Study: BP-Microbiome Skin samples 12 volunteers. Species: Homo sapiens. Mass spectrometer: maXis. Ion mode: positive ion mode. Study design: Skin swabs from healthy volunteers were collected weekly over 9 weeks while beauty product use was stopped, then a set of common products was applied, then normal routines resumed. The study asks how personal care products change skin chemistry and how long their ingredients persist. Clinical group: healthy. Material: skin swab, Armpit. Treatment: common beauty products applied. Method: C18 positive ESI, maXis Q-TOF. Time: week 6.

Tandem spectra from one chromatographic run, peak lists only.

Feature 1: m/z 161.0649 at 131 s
m/z (Th):
97.9689 100.9888 113.0345 115.0085 116.0127 119.0014 126.0396 127.1692 139.0513 139.0721 145.0176 148.0574 158.1184 161.0648
I:
7 9 9 6 9 9 12 2 24 3 13 11 10 100

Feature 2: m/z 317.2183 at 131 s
m/z (Th):
84.0792 109.0628 109.8990 129.0953 144.1137 149.0602 161.0641 172.1079 195.9529 201.1121 215.1219 218.1648 300.2139 317.2202
I:
46 22 26 27 29 25 24 29 22 23 24 25 25 100

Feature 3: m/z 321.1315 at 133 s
m/z (Th):
84.0848 97.9889 132.0551 132.1031 158.0134 182.9071 191.0431 207.0557 261.0689 261.1235 275.0430 277.1139 319.2361 321.1315
I:
10 9 8 16 7 6 10 7 7 8 7 9 7 100

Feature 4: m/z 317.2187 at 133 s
m/z (Th):
99.0405 111.0796 117.0556 119.0839 127.0885 145.1190 170.0564 172.1019 173.1301 201.0586 263.1571 294.9093 298.2196 317.2196
I:
30 28 29 31 28 33 35 32 29 32 34 28 28 100

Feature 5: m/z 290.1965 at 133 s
m/z (Th):
112.0749 115.0682 145.0496 147.0821 159.0095 166.9676 175.1226 210.9526 244.1867 255.1163 271.1633 271.2091 282.1232 290.1986
I:
21 21 18 26 24 7 27 28 13 31 29 17 25 100

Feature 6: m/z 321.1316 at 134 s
m/z (Th):
80.9465 90.0568 101.0627 120.0860 125.0307 131.0451 169.1297 187.1034 255.9298 261.9498 286.2383 291.9027 298.9203 319.2255
I:
74 74 100 66 80 76 97 79 69 57 74 57 63 57

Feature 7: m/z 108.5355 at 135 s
m/z (Th):
89.5087 94.6413 98.5103 98.5624 98.6631
I:
67 5 100 13 15

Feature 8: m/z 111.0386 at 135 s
m/z (Th):
87.0026 88.0217 96.0077 99.0109 99.1237
I:
100 53 47 20 23

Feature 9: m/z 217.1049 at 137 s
m/z (Th):
134.9654 147.9804 151.9410 164.1084 175.9524 183.1009 191.0065 194.9637 194.9859 201.1461 217.1048
I:
27 16 10 22 24 32 25 22 30 24 100

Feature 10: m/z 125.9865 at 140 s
m/z (Th):
75.9260 84.9565
I:
5 100

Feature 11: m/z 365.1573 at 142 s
m/z (Th):
89.0571 96.0894 132.1053 141.0907 168.0816 168.8143 197.0842 253.1641 308.1530 315.1257 327.2126 353.7194 363.1656 365.1585
I:
2 1 2 2 1 2 2 2 2 2 2 1 2 100

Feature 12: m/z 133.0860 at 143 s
m/z (Th):
86.0961 87.1001 105.0685 113.9641 114.1021 123.8841 133.0850
I:
100 48 29 38 29 11 41

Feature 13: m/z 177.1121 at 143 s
m/z (Th):
76.0368 89.0578 93.0390 121.9096 125.0040 125.0195 135.9647 141.9539 150.0160 152.1761 157.9993 158.9729 177.1090
I:
27 37 37 12 41 34 40 29 35 9 100 27 33

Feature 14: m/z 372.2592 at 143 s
m/z (Th):
86.1037 133.0854 177.1090 187.0298 193.0171 211.1575 212.9465 284.9817 301.9592 327.1997 329.1933 351.1626 352.1621 372.2589
I:
40 42 58 36 34 34 45 38 38 91 39 56 45 100

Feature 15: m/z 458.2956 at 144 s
m/z (Th):
113.0682 132.1017 133.0854 136.0737 215.1043 264.1872 276.9550 313.2055 327.2001 329.2018 332.9042 421.0933 438.8830 456.1361
I:
23 58 21 24 22 23 34 21 100 28 24 22 24 21

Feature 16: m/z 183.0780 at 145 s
m/z (Th):
84.9639 97.9679 98.0322 100.9369 109.0629 113.9632 126.0441 139.0522 145.0568 153.9617 159.9689 161.9711 165.0927 183.0799
I:
37 68 50 40 87 41 42 50 42 37 100 43 39 38

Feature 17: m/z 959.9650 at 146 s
m/z (Th):
186.9757 343.1780 381.1423 394.9924 408.8606 470.0474 559.9827 599.8431 670.9175 735.5554 831.2996 851.0688 864.5294 959.9662
I:
13 13 12 16 15 15 13 13 12 12 16 13 19 100

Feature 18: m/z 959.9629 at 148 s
m/z (Th):
240.1005 382.8088 404.4829 464.9625 471.8072 579.1719 583.9369 706.0275 716.8119 734.9728 754.3434 843.5924 940.9983 959.9689
I:
32 28 29 33 26 25 27 29 29 34 31 26 27 100

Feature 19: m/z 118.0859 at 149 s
m/z (Th):
111.9802 118.0856
I:
11 100

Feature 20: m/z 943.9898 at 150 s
m/z (Th):
193.0806 204.0517 389.0333 460.1655 533.9586 580.9431 612.9318 722.7688 724.0466 773.1198 796.7722 826.5944 862.0756 943.9871
I:
25 23 25 22 22 30 28 26 21 23 22 28 28 100

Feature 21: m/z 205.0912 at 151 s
m/z (Th):
93.0697 123.0801 137.0936 143.9933 145.0168 152.0633 155.8767 161.0658 169.0831 176.0946 183.0781 187.0909 189.0417 205.0912
I:
3 3 3 3 3 3 4 20 3 3 16 3 8 100

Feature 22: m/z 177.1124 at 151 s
m/z (Th):
106.9905 119.0566 121.0792 132.0025 150.0112 153.8260 154.1195 158.0159
I:
50 46 29 38 25 16 39 100

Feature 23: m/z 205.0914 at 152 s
m/z (Th):
100.9928 139.0487 141.0979 143.0027 145.0137 161.0649 177.0430 183.0763 184.0811 185.0696 189.0472 196.0893 198.1015 205.0906
I:
5 8 6 5 5 19 6 56 8 8 11 5 8 100

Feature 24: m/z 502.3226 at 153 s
m/z (Th):
132.1042 133.0836 177.1197 239.0820 254.9099 259.0205 348.8797 371.2280 372.2306 373.2417 383.2017 392.2197 394.2143 467.1339
I:
25 26 11 14 11 11 11 100 20 18 11 14 11 12

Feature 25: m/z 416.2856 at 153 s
m/z (Th):
89.0617 133.0874 176.0393 208.1125 257.0408 268.1862 271.0815 282.1499 283.1726 330.1030 371.2204 373.2216 392.9760 416.2826
I:
41 41 47 39 41 55 56 56 56 69 65 65 51 100

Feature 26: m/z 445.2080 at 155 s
m/z (Th):
86.0982 119.0925 133.0828 159.0772 187.1251 193.0852 201.0784 211.1137 217.1238 247.1320 265.1417 271.0553 312.9700 416.9714
I:
13 9 10 10 9 12 11 11 20 20 100 10 10 9

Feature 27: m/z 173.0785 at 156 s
m/z (Th):
84.9620 86.0668 99.0821 127.0786 129.0705 132.0089 137.0960 143.9957 148.9880 150.0127 150.0307 155.0704 156.0729 173.0765
I:
27 26 31 26 42 65 48 41 44 48 32 40 40 100

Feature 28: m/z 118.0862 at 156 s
m/z (Th):
101.0607 118.0863
I:
5 100

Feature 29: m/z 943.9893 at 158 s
m/z (Th):
215.1190 291.0848 301.1102 317.0733 425.7525 453.1905 483.1612 568.7093 586.2594 630.8171 654.9283 812.4479 830.8581 943.9949
I:
22 20 21 24 24 22 24 20 28 30 22 21 21 100

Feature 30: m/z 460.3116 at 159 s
m/z (Th):
131.0292 175.0673 192.0904 193.0603 204.0758 238.9437 245.0448 275.1254 298.1132 347.2813 386.0359 415.2543 439.2194 460.3115
I:
21 19 19 26 23 21 18 17 18 18 25 46 22 100

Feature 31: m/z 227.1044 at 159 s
m/z (Th):
114.0618 119.9509 149.0923 150.8426 161.0650 171.0273 174.0712 183.0741 189.0415 205.0871 207.0504 208.0551 219.0230 227.1046
I:
3 3 4 3 10 4 4 4 6 4 4 4 3 100

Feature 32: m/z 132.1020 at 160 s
m/z (Th):
86.0967 87.0452 118.8453 121.0835 132.1038
I:
100 12 18 16 86

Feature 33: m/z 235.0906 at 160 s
m/z (Th):
111.0439 117.0943 121.1185 143.1121 147.0399 160.0515 170.9805 176.9768 182.0612 190.0295 193.1166 200.0395 209.0226 235.0904
I:
38 77 39 38 57 27 35 26 42 35 29 27 46 100

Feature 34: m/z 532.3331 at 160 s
m/z (Th):
133.0862 137.0610 216.9772 225.1043 261.0721 272.1232 358.9955 380.9557 411.0982 415.2523 415.3168 416.2626 450.8827 513.2271
I:
30 31 28 33 29 31 31 31 32 100 28 35 28 28

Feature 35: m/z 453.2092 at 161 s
m/z (Th):
151.1016 209.9635 244.1184 269.0985 278.1673 309.1451 333.0314 351.0329 370.1658 433.7139 438.2377 450.9167 451.2168 453.2079
I:
8 10 10 11 8 9 8 9 9 9 19 9 13 100

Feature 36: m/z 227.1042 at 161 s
m/z (Th):
161.0641 161.9686 164.9114 167.0730 180.0258 183.0739 186.9647 187.0055 189.0417 191.0751 195.0997 205.0868 211.0913 227.1048
I:
22 16 14 24 14 27 21 18 26 14 28 20 23 100

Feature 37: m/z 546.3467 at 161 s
m/z (Th):
132.1077 133.0851 133.1035 147.0412 177.1118 240.0974 282.9854 307.1595 392.1057 415.2560 419.8544 429.2626 439.1624 464.4955
I:
59 71 46 50 58 47 48 47 66 100 49 58 66 68

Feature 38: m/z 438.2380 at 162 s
m/z (Th):
140.0679 173.1292 192.9510 203.0932 250.1307 295.1450 312.6853 322.2303 338.9159 378.9991 401.0681 404.8390 436.2263 438.2400
I:
27 30 27 31 31 28 40 35 26 27 24 27 46 100

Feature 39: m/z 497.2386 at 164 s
m/z (Th):
133.0851 147.1063 163.1040 217.0770 335.0952 404.0035 442.2171 443.1959 443.8866 461.2112 489.2456 495.1287 495.2372 497.2377
I:
2 2 2 2 2 2 2 2 2 2 2 2 2 100

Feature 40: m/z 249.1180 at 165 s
m/z (Th):
161.0660 165.2077 181.0595 183.0765 189.0427 189.0718 205.0933 207.0544 211.1346 215.0550 226.9724 227.1046 233.0708 249.1177
I:
5 3 3 14 6 3 7 7 3 4 3 11 10 100

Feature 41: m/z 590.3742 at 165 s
m/z (Th):
89.0561 118.0881 133.0879 178.1132 309.1882 443.2419 459.2803 459.3580 460.2850 461.2992 481.2452 483.2622 512.1517 590.3663
I:
18 8 17 23 12 9 100 7 13 12 7 7 8 18

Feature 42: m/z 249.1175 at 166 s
m/z (Th):
161.0641 172.0532 174.0715 183.0801 202.0661 205.0956 207.0546 211.0479 221.0737 227.1046 228.1088 233.0713 242.1176 249.1172
I:
5 6 5 13 6 11 13 5 6 25 5 14 5 100

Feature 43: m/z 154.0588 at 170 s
m/z (Th):
85.0262 98.0834 113.9366 113.9621 116.9954 121.0421 122.0524 127.0366 127.0774 127.1289 131.9729 141.0531 154.0581
I:
33 12 20 36 25 14 30 83 43 30 29 28 100

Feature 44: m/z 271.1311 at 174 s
m/z (Th):
107.0133 111.0839 125.0330 193.1223 197.0761 210.1192 212.0687 225.2179 249.1195 253.1106 254.9482 271.1292
I:
61 58 45 55 41 81 69 71 70 40 76 100

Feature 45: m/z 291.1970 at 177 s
m/z (Th):
89.0577 133.0858 152.0562 155.0994 166.0894 174.0721 177.1131 196.0795 221.1395 227.1028 271.1292 274.1702 277.0933 285.1632
I:
71 81 29 35 26 42 100 29 30 27 62 88 37 29

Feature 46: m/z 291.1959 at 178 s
m/z (Th):
89.0574 133.0866 141.0082 144.0745 168.1075 196.8779 199.1228 227.1071 240.1529 251.0810 271.1271 274.1712 285.1642 287.0730
I:
86 32 35 31 36 30 50 36 29 66 69 100 51 32

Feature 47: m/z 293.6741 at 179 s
m/z (Th):
89.0620 124.0813 133.0886 155.1101 164.1185 183.0740 194.9776 221.1406 234.0284 236.0168 249.1132 249.2168 251.0812 253.0917
I:
73 81 71 92 100 68 80 68 79 69 71 56 59 68

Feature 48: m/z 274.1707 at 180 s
m/z (Th):
111.0839 112.9564 115.0513 130.0435 133.8913 137.0588 198.1576 203.1132 235.0086 239.1498 240.1270 251.0812 257.0697 274.1680
I:
55 51 50 70 57 59 57 40 52 50 59 38 58 100

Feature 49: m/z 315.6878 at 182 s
m/z (Th):
89.0598 90.0630 133.0867 144.0780 166.0901 173.0779 177.1131 188.1030 210.1133 232.1278 254.1452 293.1412 307.1769 307.6787
I:
66 22 59 45 100 24 38 76 42 30 23 21 52 19

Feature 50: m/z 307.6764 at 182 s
m/z (Th):
89.0584 102.0705 140.0703 144.0070 144.0781 162.0237 166.0933 177.1134 187.1415 188.1042 210.1145 287.1641 290.1379 297.6742
I:
27 31 25 24 31 50 59 31 27 27 100 24 50 27

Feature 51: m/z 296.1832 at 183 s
m/z (Th):
89.0579 95.0905 109.0297 133.0854 137.1449 146.1026 163.0786 164.1066 168.1039 177.1123 178.1292 193.1029 199.1246 259.0367
I:
83 38 28 100 31 35 31 34 42 71 35 36 31 29

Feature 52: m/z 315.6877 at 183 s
m/z (Th):
89.0594 133.0842 144.0817 149.8336 166.0916 174.0694 175.1069 177.1112 210.1147 232.1285 233.9705 265.2094 307.1690 307.6719
I:
93 100 48 47 78 56 47 67 48 48 46 61 97 55

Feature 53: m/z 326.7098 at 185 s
m/z (Th):
89.0594 102.0676 124.0797 131.0700 133.0859 144.0737 155.0986 177.1122 188.1058 199.1261 221.1387 283.1810 318.1970 318.6987
I:
100 20 22 11 78 14 33 53 9 28 25 12 22 24

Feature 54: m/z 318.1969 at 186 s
m/z (Th):
80.0543 89.0596 102.0683 120.0784 124.0805 133.0861 146.0944 155.0981 164.1046 168.1053 177.1133 178.1151 199.1251 221.1376
I:
12 86 31 9 28 100 9 31 20 19 52 17 29 17

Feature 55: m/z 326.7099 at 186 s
m/z (Th):
89.0596 124.0834 131.0703 133.0860 134.0872 155.1012 164.1040 166.0873 177.1126 199.1234 221.1374 243.1513 283.1728 318.1970
I:
62 23 11 100 11 17 14 11 71 25 36 17 15 27

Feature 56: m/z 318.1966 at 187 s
m/z (Th):
89.0577 91.0727 111.0748 123.1177 124.0813 131.0702 133.0874 140.1362 146.0930 168.1091 178.1098 221.1365 244.1558 276.9520
I:
100 33 44 31 78 30 98 29 35 42 41 67 35 32

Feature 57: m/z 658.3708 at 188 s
m/z (Th):
181.0462 216.1116 242.2183 242.9397 266.0194 339.1612 367.2040 384.0274 390.9770 505.1713 505.9445 603.2109 626.9839 658.3759
I:
15 17 14 13 14 15 14 18 14 13 15 23 14 100

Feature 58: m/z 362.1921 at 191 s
m/z (Th):
89.0601 90.0645 133.0862 134.0859 155.0936 162.0244 166.0939 177.1120 185.1509 188.1028 254.1491 351.7071 352.1959 362.1937
I:
27 24 29 12 13 12 26 21 11 22 13 25 11 100

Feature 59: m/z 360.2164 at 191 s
m/z (Th):
89.0601 107.0713 133.0860 166.0905 177.1125 188.1034 210.1143 227.0984 232.1300 254.1383 276.1918 329.1882 351.2024 351.7026
I:
100 18 50 94 29 42 33 18 52 48 20 41 82 21

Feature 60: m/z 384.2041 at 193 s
m/z (Th):
89.0585 133.0872 144.0751 177.1133 188.1013 210.1165 232.1286 254.1468 255.1577 283.1761 373.2151 373.7184 374.2162 384.2032
I:
19 14 29 24 33 15 11 12 12 14 32 19 11 100

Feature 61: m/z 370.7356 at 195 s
m/z (Th):
89.0595 133.0859 137.0983 155.0989 177.1156 178.1170 179.1254 186.1186 199.1269 200.1239 211.1684 221.1452 248.8810 362.2194
I:
100 66 24 30 67 25 27 28 54 25 24 30 24 30

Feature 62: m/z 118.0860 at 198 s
m/z (Th):
99.0801 109.0317 118.0861
I:
20 19 100

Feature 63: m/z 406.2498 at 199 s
m/z (Th):
89.0602 102.0664 117.0945 124.0774 131.0714 133.0862 155.0980 161.0641 164.1039 177.1118 199.1296 221.1421 309.1854 366.0125
I:
77 81 25 31 48 88 45 27 27 100 25 44 26 27

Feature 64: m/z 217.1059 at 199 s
m/z (Th):
105.0339 106.1103 131.0496 142.9980 155.0687 163.0176 169.9942 173.0768 198.1470 201.1122 202.8779 213.0394 217.1049
I:
23 24 27 9 37 17 26 34 28 29 15 23 100

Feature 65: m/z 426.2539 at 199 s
m/z (Th):
89.0580 102.0704 131.0678 133.0851 134.0845 166.0886 168.0405 188.1051 210.1133 276.1758 406.7446 417.2383 418.2470 418.7634
I:
40 25 25 100 31 29 27 50 37 30 38 52 25 27

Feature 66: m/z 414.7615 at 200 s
m/z (Th):
89.0591 102.0684 133.0867 155.0959 177.1096 185.1399 188.1073 199.1277 200.0845 213.0423 221.1376 232.1254 243.1441 397.2434
I:
66 24 100 19 87 17 26 40 18 17 29 19 18 17

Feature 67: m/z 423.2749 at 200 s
m/z (Th):
89.0595 133.0887 188.1019 193.1857 199.1324 210.1133 221.1375 233.0759 241.1026 254.1446 265.1584 287.1673 406.2453 417.2658
I:
41 100 42 42 60 55 69 45 42 39 39 43 77 57

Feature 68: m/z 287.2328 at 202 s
m/z (Th):
118.8648 142.9005 163.0403 177.1302 184.0730 184.1692 185.1696 198.1293 217.1559 225.1520 227.1310 237.0759 262.9479 287.2322
I:
35 48 54 37 45 100 45 30 55 52 34 36 56 43

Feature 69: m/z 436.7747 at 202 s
m/z (Th):
89.0619 107.0686 124.0855 133.0835 168.1048 177.1107 199.1239 221.1331 230.1638 233.0863 243.1554 274.0942 417.1539 428.2584
I:
36 31 34 38 33 100 31 54 28 31 29 36 28 53

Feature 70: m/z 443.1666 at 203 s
m/z (Th):
89.0620 133.0888 164.1108 177.1117 178.0893 233.0791 233.1141 234.0814 235.0816 258.9918 428.2582 428.7561 437.2273 437.2606
I:
15 25 14 14 13 100 12 18 12 12 12 16 13 13

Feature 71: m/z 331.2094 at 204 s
m/z (Th):
103.0528 130.0638 147.0773 149.0607 167.1629 170.1264 177.1435 233.0743 273.9529 279.1960 279.6911 289.2190 329.1898 331.2099
I:
7 6 10 14 9 7 6 7 7 6 7 7 7 100

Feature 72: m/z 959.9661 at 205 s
m/z (Th):
237.1344 341.9309 351.0071 355.9066 389.9793 428.9417 545.9459 588.9970 653.1699 802.1015 808.0237 839.2801 874.0656 959.9612
I:
42 39 43 33 30 32 38 38 31 38 31 39 47 100

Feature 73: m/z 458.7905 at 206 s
m/z (Th):
96.9312 133.0872 134.0892 149.1337 158.9244 175.0924 177.1092 190.9433 191.0917 251.0874 251.1221 277.0976 397.1763 450.2713
I:
50 100 52 46 47 57 72 48 44 48 44 50 45 59

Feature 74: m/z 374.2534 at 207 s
m/z (Th):
107.0852 123.1176 127.1110 135.1139 136.1225 171.1375 172.0767 175.1122 176.0859 206.1072 231.1210 245.1569 287.0360 374.2533
I:
9 8 9 16 8 17 8 11 12 7 9 10 8 100

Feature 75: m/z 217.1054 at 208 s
m/z (Th):
97.9909 114.1022 143.0789 159.0622 177.0324 185.0913 198.0036 214.0242 217.1035
I:
19 32 25 24 17 21 16 18 100

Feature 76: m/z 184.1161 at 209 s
m/z (Th):
97.9686 97.9909 101.0428 127.0954 141.9588 143.0906 143.9935 157.1402 159.9683 161.0986 162.0142 179.1106 179.9939 184.1156
I:
34 38 32 36 47 98 49 47 100 48 33 34 38 86

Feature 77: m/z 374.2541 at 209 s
m/z (Th):
93.0718 127.1155 144.1032 171.1367 204.0463 297.1669 299.1681 313.0582 322.1055 329.2551 334.2698 338.9051 369.0730 374.2493
I:
21 18 18 19 17 19 16 19 21 31 25 16 18 100

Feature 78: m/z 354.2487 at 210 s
m/z (Th):
103.0742 127.1110 147.1069 161.1323 165.1157 174.1193 191.1329 196.9840 209.0831 297.1257 346.6742 352.2004 352.2781 354.2494
I:
22 24 21 23 21 22 21 21 23 21 22 22 28 100

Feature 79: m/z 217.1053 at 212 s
m/z (Th):
101.0647 115.9806 133.9718 140.9515 156.0406 173.0788 189.1100 194.9664 217.1079
I:
24 21 31 14 20 29 24 20 100

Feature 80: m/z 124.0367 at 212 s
m/z (Th):
99.8573 101.0288 106.9885 124.0369
I:
88 100 49 47

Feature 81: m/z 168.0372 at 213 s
m/z (Th):
84.9577 84.9859 89.0542 109.0651 109.9492 125.9840 141.1028 144.9995 151.0137 151.0901 151.9729 153.9569 154.0211 162.0092
I:
27 9 8 24 9 33 33 32 100 47 37 35 33 22

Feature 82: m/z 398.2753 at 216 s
m/z (Th):
97.0604 101.0588 103.0749 129.1045 147.1029 157.0829 173.1214 183.0982 187.0329 261.1656 277.0679 337.0998 382.2343 398.2762
I:
12 11 17 13 19 12 10 11 11 12 16 10 11 100

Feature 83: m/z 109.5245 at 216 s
m/z (Th):
79.0202 87.0026 88.0217 96.9919 97.0291 98.0992 98.9813 99.0119
I:
100 85 98 85 95 30 26 71

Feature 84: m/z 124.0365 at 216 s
m/z (Th):
91.0273 95.0498 106.0694 107.0853 124.0370
I:
100 100 82 71 70

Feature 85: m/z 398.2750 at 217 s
m/z (Th):
81.9584 92.9222 101.0588 103.0748 177.1172 203.1132 216.1262 279.1165 297.2766 354.6813 354.9359 381.2529 388.1404 398.2758
I:
18 18 34 62 19 20 18 18 22 20 20 29 20 100

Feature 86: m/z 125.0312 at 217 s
m/z (Th):
84.9603 102.9682 107.0585 122.8818 125.0330
I:
72 84 92 10 100

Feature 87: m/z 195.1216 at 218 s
m/z (Th):
89.0579 133.0852 134.1053 135.0762 135.9626 136.0738 137.0984 152.0488 153.1095 161.0617 161.0995
I:
53 57 100 89 78 61 62 82 49 75 72

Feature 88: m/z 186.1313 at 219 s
m/z (Th):
99.0644 114.9554 115.9571 126.0286 129.0503 139.1074 145.1037 146.1123 162.0208 163.1129 163.9454 169.0057 181.1238 181.9487
I:
33 42 29 30 28 17 73 28 65 100 56 43 38 33

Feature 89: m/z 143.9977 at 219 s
m/z (Th):
84.9578 85.0647 97.9910 99.0426 104.0067 120.0208 121.9690 122.0226 134.0156
I:
100 48 53 58 46 63 56 60 47

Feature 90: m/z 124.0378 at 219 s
m/z (Th):
79.0194 82.0232 91.0272 97.0291 100.0340 102.0283 103.9326 109.1045 113.9622 124.0361
I:
49 48 100 44 42 31 33 4 47 73

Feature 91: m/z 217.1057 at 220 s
m/z (Th):
80.9483 111.0482 114.9766 123.0780 124.0812 130.0141 137.1053 170.0384 181.0890 182.1284 183.1008 183.1358 217.1070
I:
12 10 15 19 15 13 10 17 7 13 10 12 100
